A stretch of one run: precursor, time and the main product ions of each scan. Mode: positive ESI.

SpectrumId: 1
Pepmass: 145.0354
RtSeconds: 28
masses: [55.055, 60.987, 72.081, 78.997, 80.993, 97.008, 99.003, 100.112, 104.009, 121.966, 122.019]
heights: [1, 3, 2, 7, 2, 13, 5, 16, 5, 2, 100]

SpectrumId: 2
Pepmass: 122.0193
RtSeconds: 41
masses: [60.987, 78.997, 80.993, 97.008, 99.004, 104.009, 122.019]
heights: [10, 13, 5, 15, 11, 5, 100]

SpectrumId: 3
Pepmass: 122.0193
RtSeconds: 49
masses: [60.987, 62.983, 78.997, 80.993, 97.008, 99.003, 104.009, 120.024, 122.019]
heights: [4, 1, 11, 4, 30, 13, 5, 1, 100]

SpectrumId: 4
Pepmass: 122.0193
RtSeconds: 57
masses: [60.987, 78.997, 80.993, 97.008, 99.003, 104.009, 122.019]
heights: [4, 10, 4, 26, 12, 4, 100]

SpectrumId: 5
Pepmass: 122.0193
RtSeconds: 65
masses: [60.987, 78.997, 80.993, 97.008, 99.003, 104.009, 120.024, 122.019]
heights: [4, 7, 4, 28, 12, 4, 1, 100]

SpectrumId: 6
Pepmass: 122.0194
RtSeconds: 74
masses: [60.987, 67.885, 78.997, 80.993, 97.008, 99.003, 104.009, 122.019]
heights: [7, 1, 13, 5, 16, 10, 5, 100]

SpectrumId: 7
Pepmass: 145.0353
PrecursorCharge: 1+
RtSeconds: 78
masses: [53.039, 60.987, 69.034, 78.997, 80.993, 81.034, 84.960, 85.028, 97.008, 99.003, 104.009, 109.029, 122.019, 145.036]
heights: [1, 2, 1, 6, 2, 10, 1, 1, 16, 7, 4, 4, 100, 1]

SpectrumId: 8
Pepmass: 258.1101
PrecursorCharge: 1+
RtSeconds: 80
masses: [60.081, 71.073, 86.097, 98.984, 104.107, 125.000, 165.996, 184.073, 192.056, 258.110]
heights: [10, 2, 17, 4, 100, 25, 1, 7, 5, 67]

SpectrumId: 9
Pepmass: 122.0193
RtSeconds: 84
masses: [60.987, 78.997, 80.993, 97.008, 99.003, 104.009, 110.088, 122.019]
heights: [6, 11, 7, 16, 12, 7, 1, 100]

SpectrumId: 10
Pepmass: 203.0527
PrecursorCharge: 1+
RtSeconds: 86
masses: [70.065, 71.060, 116.070, 128.950, 186.783, 203.053]
heights: [11, 7, 7, 6, 5, 100]

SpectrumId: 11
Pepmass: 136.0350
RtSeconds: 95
masses: [56.965, 60.987, 78.997, 80.993, 97.008, 99.003, 104.008, 111.024, 113.019, 119.035, 122.019, 136.035]
heights: [1, 4, 9, 7, 16, 22, 8, 5, 42, 5, 100, 31]

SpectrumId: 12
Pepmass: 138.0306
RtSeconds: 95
masses: [56.080, 60.987, 63.957, 72.973, 78.997, 104.009, 115.015, 122.019, 124.015, 133.025, 136.036]
heights: [2, 3, 2, 2, 3, 3, 43, 11, 100, 5, 10]

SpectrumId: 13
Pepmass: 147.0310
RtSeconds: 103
masses: [55.935, 60.987, 78.997, 80.993, 97.008, 99.003, 100.999, 106.004, 122.020, 124.015, 128.951, 142.026, 147.031]
heights: [6, 2, 4, 2, 7, 3, 1, 3, 3, 100, 12, 13, 4]

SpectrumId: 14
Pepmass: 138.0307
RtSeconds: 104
masses: [78.997, 97.008, 99.003, 100.999, 106.004, 110.060, 113.019, 115.015, 122.019, 124.015, 133.025, 136.035, 138.031]
heights: [3, 10, 6, 2, 1, 1, 4, 38, 13, 100, 17, 10, 2]

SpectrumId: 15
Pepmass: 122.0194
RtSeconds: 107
masses: [60.987, 78.997, 80.993, 97.008, 99.003, 104.009, 120.024, 122.019]
heights: [4, 9, 3, 27, 13, 3, 1, 100]

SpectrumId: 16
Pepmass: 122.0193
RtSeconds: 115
masses: [60.987, 62.983, 78.997, 79.018, 80.993, 91.014, 97.008, 99.003, 104.009, 122.019]
heights: [6, 1, 12, 1, 4, 1, 18, 12, 5, 100]

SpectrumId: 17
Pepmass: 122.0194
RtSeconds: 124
masses: [60.987, 78.997, 80.993, 97.008, 99.003, 104.009, 122.019]
heights: [3, 10, 4, 27, 12, 4, 100]

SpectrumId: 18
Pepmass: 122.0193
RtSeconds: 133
masses: [60.987, 78.997, 80.993, 88.993, 97.008, 99.003, 104.009, 122.019]
heights: [9, 13, 5, 1, 16, 13, 5, 100]

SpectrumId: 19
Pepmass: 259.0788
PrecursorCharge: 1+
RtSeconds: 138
masses: [50.045, 84.044, 130.050, 259.079]
heights: [1, 12, 14, 100]

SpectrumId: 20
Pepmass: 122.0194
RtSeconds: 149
masses: [60.987, 78.997, 80.993, 97.008, 99.003, 104.009, 120.024, 122.019]
heights: [4, 9, 3, 29, 14, 4, 1, 100]

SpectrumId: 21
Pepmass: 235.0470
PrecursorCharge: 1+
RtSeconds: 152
masses: [82.024, 84.045, 194.020, 212.031, 235.047]
heights: [6, 100, 7, 29, 26]

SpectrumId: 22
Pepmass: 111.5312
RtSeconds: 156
masses: [56.050, 56.965, 84.045]
heights: [5, 100, 97]

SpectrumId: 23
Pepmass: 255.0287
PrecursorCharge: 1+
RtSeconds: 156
masses: [56.965, 84.960, 96.097, 102.970, 121.992, 140.002, 158.013, 176.023, 186.008, 204.018, 214.002, 222.029, 232.013, 250.024]
heights: [40, 54, 5, 6, 7, 65, 50, 9, 36, 84, 12, 21, 100, 20]

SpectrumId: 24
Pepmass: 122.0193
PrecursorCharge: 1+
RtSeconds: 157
masses: [60.987, 78.997, 80.993, 84.044, 97.008, 99.003, 104.009, 122.019]
heights: [2, 7, 3, 1, 29, 13, 4, 100]

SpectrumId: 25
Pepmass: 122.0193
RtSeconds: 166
masses: [60.987, 72.955, 78.997, 80.993, 97.008, 99.003, 104.009, 120.024, 122.019]
heights: [8, 1, 13, 6, 19, 12, 7, 1, 100]

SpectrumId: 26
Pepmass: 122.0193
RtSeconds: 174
masses: [60.987, 78.997, 80.993, 97.008, 99.003, 104.009, 120.024, 122.019]
heights: [3, 10, 4, 26, 14, 4, 1, 100]

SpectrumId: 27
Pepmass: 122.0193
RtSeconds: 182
masses: [60.987, 78.997, 80.993, 97.008, 99.003, 104.009, 120.024, 122.019]
heights: [4, 11, 4, 26, 12, 4, 1, 100]

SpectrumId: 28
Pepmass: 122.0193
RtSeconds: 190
masses: [60.987, 78.997, 79.018, 80.993, 97.008, 99.003, 104.009, 122.019]
heights: [4, 9, 1, 3, 28, 13, 4, 100]

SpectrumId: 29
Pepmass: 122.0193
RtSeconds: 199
masses: [60.987, 78.997, 80.993, 97.008, 99.003, 104.009, 120.024, 122.019]
heights: [4, 9, 3, 26, 13, 4, 1, 100]

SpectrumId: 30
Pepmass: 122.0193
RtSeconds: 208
masses: [60.987, 62.982, 78.997, 80.993, 97.008, 99.003, 104.009, 120.024, 122.019]
heights: [3, 1, 9, 4, 27, 12, 4, 1, 100]

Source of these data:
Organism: Camellia sinensis
Mass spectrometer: Thermo Q-Exactive Focus
Study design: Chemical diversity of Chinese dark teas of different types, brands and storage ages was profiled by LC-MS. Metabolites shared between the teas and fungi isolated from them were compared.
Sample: factory: Anhui Huangshan Qimen County Sunyi Shunan Tea Factory; time: 2 years storage; material: dark tea leaves; treatment: Keemum an tea
Title: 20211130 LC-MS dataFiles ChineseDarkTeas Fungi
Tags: Chinese dark teas, fungi
